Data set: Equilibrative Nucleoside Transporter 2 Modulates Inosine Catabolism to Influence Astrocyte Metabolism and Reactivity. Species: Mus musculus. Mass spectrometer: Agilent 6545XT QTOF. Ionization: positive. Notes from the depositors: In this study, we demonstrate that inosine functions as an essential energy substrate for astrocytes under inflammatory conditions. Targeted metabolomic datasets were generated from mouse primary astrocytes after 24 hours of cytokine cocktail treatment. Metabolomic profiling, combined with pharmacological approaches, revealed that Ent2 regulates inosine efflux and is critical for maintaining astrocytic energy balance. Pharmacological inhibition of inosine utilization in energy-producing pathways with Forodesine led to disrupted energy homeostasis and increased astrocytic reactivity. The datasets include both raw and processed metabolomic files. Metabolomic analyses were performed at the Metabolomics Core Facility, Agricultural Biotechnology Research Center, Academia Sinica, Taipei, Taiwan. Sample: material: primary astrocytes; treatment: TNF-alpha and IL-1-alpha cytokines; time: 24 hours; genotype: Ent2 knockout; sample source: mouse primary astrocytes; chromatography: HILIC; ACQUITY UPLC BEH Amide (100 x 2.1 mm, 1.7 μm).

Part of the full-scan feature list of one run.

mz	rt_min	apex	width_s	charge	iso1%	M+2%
506.302	0.93	4.4e2	2	-	-	-
418.245	0.93	4.4e2	2	-	-	-
416.267	0.93	4.1e2	2	-	-	-
221.138	0.93	3.9e2	2	-	-	-
117.091	0.93	3.1e2	2	-	-	-
349.182	0.94	1.3e3	3	-	-	-
158.997	0.94	4.8e2	5	-	-	-
84.996	0.94	4.0e2	6	-	-	-
305.156	0.95	1.6e3	7	-	-	-
327.200	0.95	1.4e3	10	-	-	-
143.018	0.95	1.2e3	4	-	-	-
163.959	0.95	6.7e2	8	-	-	-
125.025	0.95	5.5e2	3	-	-	-
126.021	0.95	5.2e2	2	-	-	-
398.240	0.95	4.0e2	4	-	-	-
473.264	0.96	1.1e3	9	1	32	-
138.910	0.96	4.3e2	4	-	-	-
179.937	0.96	4.1e2	6	-	-	-
141.109	0.97	8.7e2	5	-	-	-
434.311	0.97	7.8e2	7	-	-	-
152.070	0.97	5.9e2	13	-	-	-
129.102	0.97	5.6e2	17	-	-	-
194.117	0.97	1.3e3	11	-	-	-
144.015	0.97	5.3e2	5	-	-	-
726.881	0.97	5.2e2	20	-	-	-
146.165	1.00	7.5e2	8	-	-	-
254.004	1.00	4.3e2	8	-	-	-
103.075	1.00	2.9e2	4	-	-	-
104.106	1.01	6.9e2	10	-	-	-
225.131	1.01	5.9e2	14	-	-	-
203.222	1.02	8.2e2	9	-	-	-
129.138	1.02	7.0e2	10	-	-	-
158.165	1.02	5.8e2	15	-	-	-
175.152	1.02	4.7e2	13	-	-	-
89.108	1.02	4.0e2	7	-	-	-
141.138	1.02	3.1e2	5	-	-	-
215.223	1.03	1.5e3	8	-	-	-
112.112	1.03	3.3e2	4	-	-	-
492.915	1.03	3.0e2	12	-	-	-
371.227	1.04	4.4e2	8	-	-	-
